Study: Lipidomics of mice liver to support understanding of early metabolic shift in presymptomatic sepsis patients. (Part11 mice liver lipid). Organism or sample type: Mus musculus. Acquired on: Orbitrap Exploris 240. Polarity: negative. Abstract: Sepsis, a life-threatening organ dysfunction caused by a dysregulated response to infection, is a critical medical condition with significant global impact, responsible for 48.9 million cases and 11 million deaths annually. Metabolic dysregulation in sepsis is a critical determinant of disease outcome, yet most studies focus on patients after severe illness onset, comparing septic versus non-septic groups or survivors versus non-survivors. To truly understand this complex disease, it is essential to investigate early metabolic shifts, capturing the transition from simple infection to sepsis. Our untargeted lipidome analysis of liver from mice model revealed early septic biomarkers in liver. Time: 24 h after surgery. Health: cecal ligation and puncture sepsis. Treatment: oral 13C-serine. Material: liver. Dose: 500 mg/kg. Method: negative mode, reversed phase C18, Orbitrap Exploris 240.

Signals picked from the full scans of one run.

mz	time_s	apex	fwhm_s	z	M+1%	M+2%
346.177	270	1.1e5	4	-	-	-
200.859	276	1.2e5	3	-	-	-
618.477	279	1.5e5	5	1	39	-
574.451	279	8.5e4	5	1	33	-
869.533	279	6.0e4	5	1	72	-
855.502	280	8.6e4	5	-	-	-
881.518	281	1.6e5	5	1	60	-
306.937	281	7.3e4	43	-	-	-
235.926	282	3.3e5	3	-	-	-
249.978	282	3.1e5	3	-	-	-
352.853	282	2.0e5	5	-	-	-
225.897	282	1.4e5	7	-	-	-
239.949	282	1.3e5	3	-	-	-
200.859	282	1.1e5	3	-	-	-
212.911	282	7.3e4	11	-	-	-
706.821	283	7.4e4	74	-	-	-
942.147	284	1.9e5	7	1	85	49
858.550	284	9.4e4	3	-	-	-
644.850	284	8.3e4	36	-	-	-
862.581	284	7.8e4	3	-	-	-
227.495	284	7.8e4	7	-	-	-
457.879	284	5.8e4	8	-	-	-
918.033	285	3.2e5	6	1	88	-
942.069	285	2.4e5	5	1	61	-
845.164	285	2.3e5	5	1	69	108
201.071	285	2.1e5	5	-	-	-
880.060	285	1.6e5	5	-	-	-
203.074	285	1.6e5	5	-	-	-
945.064	285	1.4e5	5	1	73	-
890.090	285	1.3e5	3	-	-	-
446.845	285	1.2e5	3	-	-	-
872.544	285	1.0e5	5	1	87	-
928.065	285	9.4e4	5	-	-	-
424.911	285	8.6e4	14	-	-	-
356.923	285	8.2e4	48	-	-	-
916.170	285	8.2e4	5	-	-	-
960.071	285	7.6e4	5	-	-	-
837.174	285	7.4e4	3	-	-	-
365.884	285	7.2e4	7	-	-	-
460.875	285	6.2e4	11	-	-	-
632.817	285	5.8e4	15	-	-	-
923.140	285	3.3e5	6	1	71	65
917.166	285	3.0e5	6	1	74	61
388.097	285	2.2e5	4	-	-	-
224.028	285	2.0e5	5	-	-	-
886.133	285	2.0e5	6	1	80	83
576.863	285	1.7e5	49	-	-	-
683.437	285	9.3e4	5	-	-	-
300.902	285	8.9e4	126	-	-	-
294.954	285	8.5e4	11	-	-	-
582.818	285	8.0e4	5	-	-	-
514.893	285	8.0e4	8	-	-	-
1029.123	285	7.1e4	6	-	-	-
305.917	285	6.3e4	104	-	-	-
863.131	285	6.1e4	5	-	-	-
514.833	285	5.9e4	12	-	-	-
941.146	286	2.6e5	7	-	-	-
909.060	286	1.8e5	5	-	-	-
829.194	286	1.5e5	5	-	-	-
871.184	286	1.4e5	5	1	81	-
830.193	286	1.3e5	4	1	75	-
889.173	286	1.2e5	6	-	-	-
225.025	286	1.1e5	5	-	-	-
952.096	286	7.6e4	5	-	-	-
838.175	286	6.5e4	4	-	-	-
528.863	286	5.9e4	10	-	-	-
944.067	287	1.8e5	6	-	-	-
905.113	287	1.6e5	5	-	-	-
923.027	287	1.4e5	6	1	72	-
430.860	287	1.1e5	13	-	-	-
898.080	287	1.0e5	5	-	-	-
524.850	287	8.6e4	10	-	-	-
915.088	287	8.6e4	3	-	-	-
592.837	288	6.1e4	54	-	-	-
618.477	289	1.4e5	5	1	43	-
857.518	289	1.7e5	5	1	38	18
407.295	292	7.0e4	5	1	32	-
743.487	294	6.6e4	5	1	43	-
779.115	294	7.0e4	5	1	77	66
916.007	295	1.7e5	5	1	56	48
914.009	295	1.3e5	5	1	68	-
877.115	295	9.4e4	5	1	78	75
924.038	295	6.1e4	5	1	84	107
200.859	298	5.8e4	4	-	-	-
922.560	302	1.3e5	6	1	58	22
784.492	302	1.3e5	6	1	51	-
209.834	305	8.4e4	68	-	-	-
228.846	305	6.0e4	31	-	-	-
821.533	306	6.0e4	6	-	-	-
708.021	308	5.8e4	6	-	-	-
795.518	309	1.9e5	5	1	50	19
667.135	309	1.6e5	5	1	47	38
704.026	309	1.4e5	5	1	59	97
714.054	309	1.2e5	5	1	48	72
822.529	310	1.7e5	7	1	59	-
798.529	310	1.4e5	7	1	61	19
409.311	310	8.2e4	6	1	38	-
899.460	311	6.5e4	5	1	41	-
837.489	312	7.6e4	6	1	58	-
303.939	314	6.2e4	36	-	-	-
